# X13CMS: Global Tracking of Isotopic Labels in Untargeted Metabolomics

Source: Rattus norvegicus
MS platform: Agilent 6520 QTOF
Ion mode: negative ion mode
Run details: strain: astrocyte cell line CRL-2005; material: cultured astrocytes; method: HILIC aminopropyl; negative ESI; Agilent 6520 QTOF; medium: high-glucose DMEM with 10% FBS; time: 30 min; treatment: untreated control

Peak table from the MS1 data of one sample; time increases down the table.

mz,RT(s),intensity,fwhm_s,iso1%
792.941,869,2.9e3,14,-
790.952,869,2.8e3,15,-
450.662,869,2.8e3,18,-
1075.318,869,2.7e3,12,78
1134.275,869,2.7e3,13,101
239.924,869,2.6e3,14,-
531.709,869,2.4e3,11,-
649.523,870,1.2e4,17,-
793.446,870,9.4e3,18,-
616.549,870,9.3e3,19,-
734.465,870,8.5e3,19,-
706.483,870,7.9e3,15,-
708.479,870,7.5e3,15,-
617.548,870,7.0e3,16,-
651.520,870,6.9e3,18,49
705.488,870,6.1e3,17,-
704.493,870,4.6e3,13,-
624.538,870,4.5e3,20,-
682.496,870,4.4e3,17,-
885.432,870,3.3e3,6,-
299.879,870,3.2e3,11,-
357.837,870,3.2e3,12,-
125.002,870,3.1e3,15,-
802.410,870,2.9e3,19,-
156.877,870,2.9e3,22,-
651.616,870,2.7e3,11,-
1024.267,870,2.6e3,16,-
964.339,870,2.6e3,14,100
355.840,870,2.5e3,10,-
858.370,870,2.5e3,16,-
677.504,870,1.1e4,16,-
735.462,870,8.2e3,16,-
852.380,870,7.9e3,18,73
970.292,870,7.5e3,18,48
765.444,870,7.1e3,9,-
766.439,870,6.7e3,11,-
1028.251,870,6.5e3,18,-
823.405,870,6.3e3,15,-
968.300,870,6.2e3,18,58
910.339,870,6.1e3,18,68
764.442,870,5.8e3,9,-
767.440,870,5.6e3,12,57
822.410,870,5.3e3,16,-
850.389,870,5.3e3,17,77
1026.257,870,5.2e3,17,-
1030.250,870,5.1e3,18,-
825.401,870,5.1e3,18,-
856.372,870,4.9e3,17,-
740.455,870,4.7e3,18,-
882.364,870,4.6e3,11,-
914.334,870,4.6e3,17,-
966.314,870,4.2e3,17,54
763.445,870,3.9e3,11,-
1032.246,870,3.5e3,18,-
733.472,870,3.3e3,17,-
908.351,870,3.0e3,12,90
1082.267,870,3.0e3,8,-
967.819,870,3.0e3,15,82
1142.207,870,2.8e3,11,-
1140.220,870,2.4e3,6,78
73.030,871,6.0e3,13,-
1144.183,871,3.7e3,8,-
1088.210,871,3.5e3,13,-
1143.200,871,3.2e3,11,-
1145.172,871,3.2e3,8,-
880.374,871,3.0e3,6,-
1085.232,871,2.7e3,8,-
350.803,872,9.8e3,8,-
608.676,872,7.4e3,6,-
352.799,872,7.2e3,8,-
348.805,872,6.5e3,8,-
606.680,872,6.1e3,5,-
584.634,872,6.1e3,5,-
466.718,872,5.8e3,6,-
189.971,872,5.7e3,12,-
468.715,872,5.3e3,6,-
408.760,872,4.6e3,6,-
610.673,872,4.5e3,5,-
582.636,872,4.4e3,6,-
526.673,872,4.3e3,4,-
410.758,872,4.1e3,5,-
278.828,872,3.7e3,6,-
524.678,872,3.3e3,4,-
470.714,872,3.1e3,5,-
276.834,872,3.0e3,4,-
494.758,872,2.9e3,4,-
464.720,872,2.9e3,4,-
376.843,873,8.6e3,8,-
630.724,873,8.1e3,6,-
632.720,873,8.0e3,7,-
490.763,873,7.7e3,7,-
432.805,873,7.1e3,7,-
512.810,873,6.6e3,7,-
492.759,873,6.0e3,8,-
148.979,873,5.7e3,8,-
236.882,873,4.8e3,10,-
548.721,873,4.7e3,6,-
488.765,873,4.7e3,6,-
430.808,873,4.5e3,7,-
434.803,873,4.4e3,7,-
550.717,873,4.3e3,6,-
300.876,873,4.3e3,7,-
690.678,873,4.1e3,5,-
692.676,873,3.2e3,4,-
384.877,873,2.8e3,6,-
552.715,873,2.7e3,4,-
664.639,873,2.7e3,4,-
406.762,873,2.6e3,4,-
174.930,874,1.1e4,12,-
456.849,874,1.1e4,8,-
514.807,874,1.0e4,8,-
654.769,874,9.8e3,8,-
104.954,874,8.2e3,8,-
454.851,874,8.1e3,8,-
176.927,874,7.6e3,12,-
516.805,874,6.3e3,7,-
572.765,874,5.9e3,7,-
712.725,874,5.7e3,6,-
714.724,874,5.6e3,7,-
574.761,874,5.1e3,7,-
634.719,874,4.5e3,6,-
658.761,874,4.2e3,5,-
302.874,874,4.0e3,8,-
570.767,874,3.8e3,6,-
242.917,874,3.8e3,7,-
296.838,874,3.4e3,6,-
716.720,874,3.1e3,5,-
79.958,874,3.1e3,21,-
382.879,874,2.8e3,6,-
524.835,874,2.7e3,5,-
244.915,874,2.6e3,6,-
518.798,874,2.4e3,4,-
188.022,874,2.4e3,5,-
538.852,875,1.2e4,9,-
318.885,875,1.1e4,9,-
92.034,875,9.9e3,6,-
536.854,875,9.8e3,9,-
596.808,875,8.6e3,8,-
656.764,875,7.7e3,7,-
400.888,875,7.6e3,9,-
736.771,875,6.5e3,6,-
540.848,875,6.5e3,8,-
738.769,875,6.2e3,6,-
324.920,875,5.4e3,11,-
594.813,875,5.1e3,7,-
458.848,875,4.9e3,8,-
225.060,875,4.5e3,4,-
406.922,875,4.5e3,10,-
123.047,875,3.9e3,5,-
245.096,875,3.8e3,25,-
157.010,875,3.6e3,4,-
820.767,875,3.2e3,6,-
548.878,875,3.1e3,6,-
466.877,875,2.7e3,5,-
678.812,876,1.1e4,8,27
620.852,876,1.1e4,9,-
214.014,876,1.1e4,8,-
618.857,876,8.5e3,9,-
760.816,876,8.3e3,8,-
266.961,876,7.3e3,14,-
676.817,876,6.5e3,8,-
482.891,876,5.2e3,10,-
253.030,876,4.7e3,15,-
155.028,876,4.4e3,9,-
488.924,876,4.3e3,10,-
167.065,876,3.7e3,74,-
271.084,876,3.6e3,37,-
326.916,876,3.5e3,9,-
408.918,876,3.1e3,9,-
471.112,876,3.1e3,8,-
546.884,876,2.8e3,6,-
460.020,876,2.6e3,4,-
710.887,876,2.5e3,5,-
700.859,877,9.3e3,10,-
196.058,877,9.0e3,38,-
44.999,877,7.3e3,16,-
762.811,877,5.4e3,6,-
622.850,877,5.3e3,9,-
758.819,877,5.2e3,6,-
570.926,877,4.4e3,10,-
260.927,877,3.9e3,12,-
119.972,877,3.5e3,12,-
212.068,877,3.4e3,15,-
844.814,877,3.4e3,6,-
490.921,877,3.0e3,7,-
688.835,877,3.0e3,5,-
572.923,877,3.0e3,8,-
268.958,877,2.8e3,8,-
432.964,877,2.8e3,11,-
628.881,877,2.6e3,6,-
702.856,878,1.2e4,9,-
784.858,878,9.5e3,12,-
782.865,878,6.8e3,10,-
342.930,878,6.7e3,12,-
704.854,878,6.4e3,9,-
646.895,878,4.8e3,10,-
506.936,878,4.0e3,14,-
654.925,878,3.4e3,7,-
734.926,878,3.0e3,8,-
512.968,879,7.4e3,13,-
786.855,879,5.7e3,8,-
424.933,879,5.4e3,12,-
728.899,879,4.6e3,9,-
652.927,879,4.3e3,10,-
868.861,879,3.7e3,5,-
350.961,879,3.1e3,12,-
278.061,879,3.0e3,18,-
596.966,879,2.7e3,10,-
348.964,880,8.2e3,13,-
430.966,880,8.1e3,14,-
594.970,880,7.4e3,12,-
670.940,880,3.9e3,15,-
736.926,880,3.4e3,7,-
172.019,880,3.4e3,6,-
514.966,880,3.0e3,10,-
808.901,881,1.2e4,10,29
114.055,881,1.1e4,44,-
806.908,881,1.0e4,13,-
209.003,881,7.5e3,14,-
676.973,881,6.3e3,12,-
758.971,881,3.5e3,10,-
320.970,881,2.9e3,10,-
890.904,882,8.5e3,13,31
888.907,882,7.2e3,6,67
588.938,882,4.5e3,15,-
737.920,882,3.9e3,10,-
833.945,882,3.2e3,6,-
779.923,882,3.2e3,8,-
130.076,882,3.2e3,9,-
423.939,882,3.0e3,9,-
116.070,883,3.9e3,63,-
678.964,883,3.6e3,13,-
752.943,883,3.3e3,9,-
708.939,883,2.8e3,4,-
288.012,883,2.6e3,8,-
972.906,884,5.9e3,14,-
1054.911,884,5.0e3,13,-
901.931,884,4.9e3,13,-
790.946,884,4.5e3,36,-
819.928,884,4.3e3,13,-
860.933,884,4.3e3,14,87
1136.900,884,4.3e3,5,-
1177.906,884,2.9e3,4,-
701.016,885,1.2e4,15,23
783.012,885,5.3e3,14,-
529.986,885,4.6e3,38,-
983.937,885,3.9e3,22,-
971.925,885,3.6e3,8,-
719.960,885,2.7e3,5,-
871.958,885,4.2e3,53,-
360.063,885,3.8e3,38,-
942.935,885,3.8e3,19,87
1052.937,885,3.6e3,17,-
1217.909,885,3.5e3,4,115
1135.922,885,3.1e3,15,-
915.957,885,3.0e3,22,-
859.953,885,3.0e3,6,-
842.969,886,6.5e3,182,-
760.964,886,4.9e3,215,-
761.966,886,4.5e3,195,-
1216.941,886,3.0e3,22,-
914.452,886,2.9e3,17,-
941.958,886,2.9e3,5,-
1146.944,886,2.8e3,14,-
581.037,886,2.7e3,13,-
751.954,886,2.7e3,10,-
994.953,887,9.9e3,209,-
1076.955,887,7.8e3,197,-
913.951,887,7.5e3,211,-
843.967,887,7.0e3,192,-
954.949,887,5.6e3,197,73
1136.924,887,4.2e3,8,-
1024.937,887,3.7e3,32,-
925.473,887,3.6e3,178,-
1025.954,887,3.2e3,23,-
720.965,887,3.2e3,33,-
955.456,887,2.8e3,15,148
997.953,887,2.6e3,9,-
1012.930,887,2.4e3,6,-
802.968,888,6.1e3,201,-
872.949,888,5.5e3,40,55
524.068,888,4.0e3,46,-
1106.940,888,4.0e3,41,78
1258.928,888,3.3e3,17,85
1176.929,888,3.2e3,14,-
1228.951,888,3.2e3,28,-
996.456,888,3.0e3,28,-
1064.950,888,3.0e3,6,-
833.954,888,2.8e3,17,-
719.969,888,2.8e3,8,-
982.958,888,2.7e3,12,-
913.460,888,2.6e3,8,-
1463.926,888,2.6e3,22,-
1310.933,888,2.6e3,4,-
1436.925,888,2.5e3,8,-
1375.949,888,2.4e3,4,-
967.981,889,4.3e3,165,-
1065.934,889,4.0e3,12,-
1217.928,889,3.3e3,20,-
1452.942,889,3.2e3,9,-
1340.928,889,2.9e3,19,89
884.970,890,7.1e3,189,-
1077.953,890,6.9e3,187,88
953.964,890,4.7e3,128,-
1311.947,890,4.1e3,164,-
1188.940,890,4.1e3,40,-
1229.943,890,3.9e3,184,-
1119.464,890,3.1e3,152,-
1102.485,890,3.0e3,7,-
1298.936,890,2.8e3,10,118
883.977,891,6.8e3,185,54
1036.951,891,5.7e3,186,67
1242.957,891,4.8e3,171,-
1049.981,891,4.4e3,168,-
1035.958,891,4.3e3,188,-
1187.958,891,3.2e3,54,-
1381.929,891,3.1e3,22,99
926.480,892,4.1e3,177,-
814.489,892,3.9e3,163,-
1147.949,892,3.9e3,52,-
775.998,892,3.4e3,9,-
803.977,892,3.1e3,64,-
1370.954,892,3.1e3,6,-
1272.940,892,3.1e3,12,-
1353.944,892,3.0e3,48,88
1260.931,892,2.7e3,15,-
1435.945,892,2.7e3,33,-
1392.943,892,2.6e3,5,-
995.952,893,7.3e3,202,98
801.976,893,5.5e3,196,48
688.072,893,4.9e3,46,-
442.065,893,4.2e3,49,-
885.480,893,3.9e3,159,-
1288.986,893,3.5e3,5,-
1189.946,893,3.5e3,43,-
844.973,893,3.3e3,160,-
745.011,893,2.9e3,8,-
1271.440,893,2.6e3,11,131
1200.462,893,2.5e3,12,199
1007.972,894,7.7e3,162,-
925.969,894,7.5e3,184,-
1269.959,894,3.9e3,73,-
1117.960,894,3.9e3,174,-
1207.994,894,3.0e3,5,-
1296.949,894,2.8e3,9,-
995.463,894,2.8e3,14,-
1342.942,894,2.7e3,15,-
1077.464,894,2.6e3,26,-
1118.463,894,2.4e3,10,208
856.991,895,1.2e4,207,-
773.992,895,1.1e4,195,-
611.997,895,4.5e3,6,-
1422.932,895,2.6e3,20,-
1336.471,895,2.5e3,7,-
1522.940,895,2.4e3,7,-
966.972,896,8.2e3,165,-
1405.956,896,4.3e3,152,-
770.074,896,4.1e3,52,-
1424.939,896,2.5e3,14,-
803.472,896,2.5e3,26,-
965.979,897,7.0e3,166,-
1281.962,897,3.8e3,159,-
1334.971,897,3.7e3,97,-
1201.957,897,3.6e3,169,-
732.983,897,3.5e3,129,-
843.470,897,3.4e3,33,-
1078.460,897,3.2e3,52,-
1247.998,897,3.1e3,12,-
1253.478,897,2.9e3,13,-
1486.961,897,2.7e3,42,-
1289.989,897,2.7e3,13,-
924.971,898,7.2e3,183,-
814.985,898,6.7e3,181,-
1119.957,898,3.6e3,69,-
773.487,898,3.5e3,67,-
1300.949,898,3.3e3,16,-
1240.960,899,5.2e3,165,110
606.070,899,4.5e3,52,-
1007.476,899,3.9e3,159,-
1352.946,899,3.6e3,156,-
1160.453,899,3.1e3,27,-
891.008,899,3.1e3,11,-
1416.968,899,2.9e3,89,-
1423.931,899,2.5e3,6,-
1313.957,899,2.4e3,10,-
895.990,900,1.1e4,157,-
1006.973,900,7.0e3,164,-
1089.975,900,6.9e3,144,-
1088.975,900,6.0e3,155,-
1048.476,900,4.0e3,159,-
1019.994,900,1.1e4,142,-
1218.948,900,3.1e3,9,-
1277.559,900,2.6e3,9,-
1528.947,900,2.4e3,14,-
1323.956,901,5.0e3,159,84
1364.955,901,3.5e3,156,89
1475.950,901,3.1e3,40,-
809.001,901,2.6e3,17,-
1243.960,901,2.6e3,13,-
1231.964,901,2.5e3,5,-
